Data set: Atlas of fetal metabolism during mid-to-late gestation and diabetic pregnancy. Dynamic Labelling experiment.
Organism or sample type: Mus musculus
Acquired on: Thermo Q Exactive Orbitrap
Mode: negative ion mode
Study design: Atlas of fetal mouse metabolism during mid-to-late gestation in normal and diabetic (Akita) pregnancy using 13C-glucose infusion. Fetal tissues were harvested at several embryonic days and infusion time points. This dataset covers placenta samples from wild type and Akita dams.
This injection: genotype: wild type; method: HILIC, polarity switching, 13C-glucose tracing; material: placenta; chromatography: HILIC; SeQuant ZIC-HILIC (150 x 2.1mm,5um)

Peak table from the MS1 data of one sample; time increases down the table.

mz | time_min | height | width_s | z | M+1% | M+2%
609.9299 | 9.38 | 4.5e4 | 14 | - | - | -
691.8914 | 9.38 | 4.5e4 | 20 | - | - | -
598.9401 | 9.38 | 4.4e4 | 14 | - | - | -
392.0760 | 9.38 | 3.9e4 | 14 | - | - | -
126.4976 | 9.38 | 3.8e4 | 14 | - | - | -
234.9128 | 9.38 | 3.7e4 | 13 | - | - | -
118.9972 | 9.38 | 3.6e4 | 17 | - | - | -
739.0574 | 9.38 | 3.5e4 | 14 | - | - | -
73.9134 | 9.38 | 3.2e4 | 14 | - | - | -
565.9250 | 9.38 | 3.1e4 | 14 | - | - | -
468.9392 | 9.38 | 2.9e4 | 14 | - | - | -
318.0936 | 9.38 | 2.8e4 | 14 | - | - | -
158.9184 | 9.38 | 2.7e4 | 14 | - | - | -
713.8721 | 9.38 | 2.4e4 | 14 | - | - | -
789.8680 | 9.38 | 2.1e4 | 14 | - | - | -
761.0385 | 9.38 | 1.9e4 | 14 | - | - | -
633.9076 | 9.38 | 1.8e4 | 14 | - | - | -
615.8968 | 9.38 | 1.7e4 | 14 | - | - | -
122.0345 | 9.38 | 1.7e4 | 47 | - | - | -
133.0506 | 9.38 | 1.5e4 | 54 | - | - | -
114.9568 | 9.38 | 1.5e4 | 84 | - | - | -
547.9552 | 9.38 | 1.5e4 | 17 | - | - | -
131.0350 | 9.38 | 1.4e4 | 34 | - | - | -
81.0445 | 9.38 | 1.3e4 | 41 | - | - | -
135.0492 | 9.38 | 1.3e4 | 24 | - | - | -
146.9860 | 9.38 | 1.3e4 | 767 | - | - | -
178.9020 | 9.38 | 1.1e4 | 54 | - | - | -
144.0553 | 9.38 | 1.1e4 | 24 | - | - | -
317.0982 | 9.44 | 1.4e5 | 13 | - | - | -
271.9994 | 9.44 | 1.1e5 | 13 | - | - | -
308.9777 | 9.44 | 8.0e4 | 13 | - | - | -
261.0721 | 9.44 | 5.9e4 | 13 | - | - | -
211.0003 | 9.44 | 5.6e4 | 17 | - | - | -
567.1523 | 9.44 | 2.6e4 | 24 | - | - | -
763.1891 | 9.44 | 2.4e4 | 24 | - | - | -
587.1820 | 9.44 | 2.3e4 | 20 | - | - | -
297.2426 | 9.44 | 1.6e4 | 442 | - | - | -
166.0454 | 9.44 | 1.4e4 | 34 | - | - | -
107.0431 | 9.44 | 1.3e4 | 23 | - | - | -
221.0658 | 9.44 | 1.2e4 | 17 | - | - | -
221.0809 | 9.44 | 9.5e3 | 20 | - | - | -
288.0831 | 9.50 | 6.8e4 | 17 | - | - | -
687.1949 | 9.50 | 6.3e4 | 24 | 1 | 28 | -
991.6892 | 9.50 | 4.0e4 | 14 | - | - | -
826.0727 | 9.50 | 3.9e4 | 14 | - | - | -
545.1712 | 9.50 | 2.8e4 | 24 | - | - | -
991.2876 | 9.50 | 2.8e4 | 17 | - | - | -
166.0602 | 9.50 | 1.9e4 | 37 | - | - | -
226.9800 | 9.50 | 1.1e4 | 20 | - | - | -
274.1402 | 9.55 | 1.1e5 | 17 | - | - | -
281.0037 | 9.55 | 7.3e4 | 17 | - | - | -
206.9488 | 9.55 | 6.1e4 | 51 | - | - | -
991.4881 | 9.55 | 4.1e4 | 14 | - | - | -
991.8888 | 9.55 | 3.3e4 | 17 | - | - | -
377.9818 | 9.55 | 2.6e4 | 44 | - | - | -
826.2395 | 9.55 | 2.3e4 | 17 | - | - | -
589.1347 | 9.55 | 2.1e4 | 20 | - | - | -
826.4067 | 9.55 | 1.7e4 | 14 | - | - | -
97.0281 | 9.55 | 1.2e4 | 20 | - | - | -
309.5057 | 9.60 | 1.5e5 | 17 | - | - | -
188.9381 | 9.60 | 1.4e5 | 51 | - | - | -
294.9028 | 9.60 | 8.3e4 | 23 | - | - | -
334.8953 | 9.60 | 8.2e4 | 23 | - | - | -
338.0654 | 9.60 | 5.1e4 | 13 | - | - | -
620.0182 | 9.60 | 4.6e4 | 13 | - | - | -
304.9001 | 9.60 | 4.5e4 | 48 | - | - | -
400.8668 | 9.60 | 4.5e4 | 20 | - | - | -
277.9239 | 9.60 | 3.9e4 | 41 | - | - | -
764.0481 | 9.60 | 3.4e4 | 13 | - | - | -
312.9134 | 9.60 | 3.3e4 | 27 | - | - | -
310.8768 | 9.60 | 3.0e4 | 20 | - | - | -
173.9562 | 9.60 | 2.9e4 | 13 | - | - | -
171.9590 | 9.60 | 2.8e4 | 61 | - | - | -
216.9332 | 9.60 | 2.7e4 | 17 | - | - | -
268.9238 | 9.60 | 2.7e4 | 44 | - | - | -
237.9312 | 9.60 | 2.5e4 | 20 | - | - | -
220.9174 | 9.60 | 2.0e4 | 67 | - | - | -
767.2436 | 9.60 | 2.0e4 | 33 | - | - | -
417.9741 | 9.60 | 1.9e4 | 34 | - | - | -
436.8434 | 9.60 | 1.9e4 | 38 | - | - | -
350.8691 | 9.60 | 1.7e4 | 17 | - | - | -
290.0285 | 9.60 | 1.5e4 | 41 | - | - | -
166.0463 | 9.60 | 1.4e4 | 27 | - | - | -
247.0561 | 9.60 | 1.4e4 | 13 | - | - | -
440.8591 | 9.60 | 1.3e4 | 13 | - | - | -
343.8954 | 9.60 | 1.3e4 | 13 | - | - | -
96.9869 | 9.60 | 1.2e4 | 44 | - | - | -
416.8409 | 9.60 | 1.2e4 | 13 | - | - | -
280.8814 | 9.60 | 1.1e4 | 13 | - | - | -
174.9535 | 9.66 | 2.1e4 | 13 | - | - | -
155.9456 | 9.66 | 1.9e4 | 13 | - | - | -
144.9740 | 9.66 | 1.2e4 | 13 | - | - | -
194.9390 | 9.66 | 1.0e4 | 13 | - | - | -
206.9665 | 9.72 | 1.5e5 | 17 | - | - | -
288.9489 | 9.72 | 7.8e4 | 23 | - | - | -
210.9712 | 9.72 | 7.6e4 | 26 | - | - | -
228.9484 | 9.72 | 6.6e4 | 17 | - | - | -
268.9414 | 9.72 | 4.3e4 | 17 | - | - | -
322.0436 | 9.72 | 2.8e4 | 14 | - | - | -
138.9862 | 9.72 | 2.1e4 | 13 | - | - | -
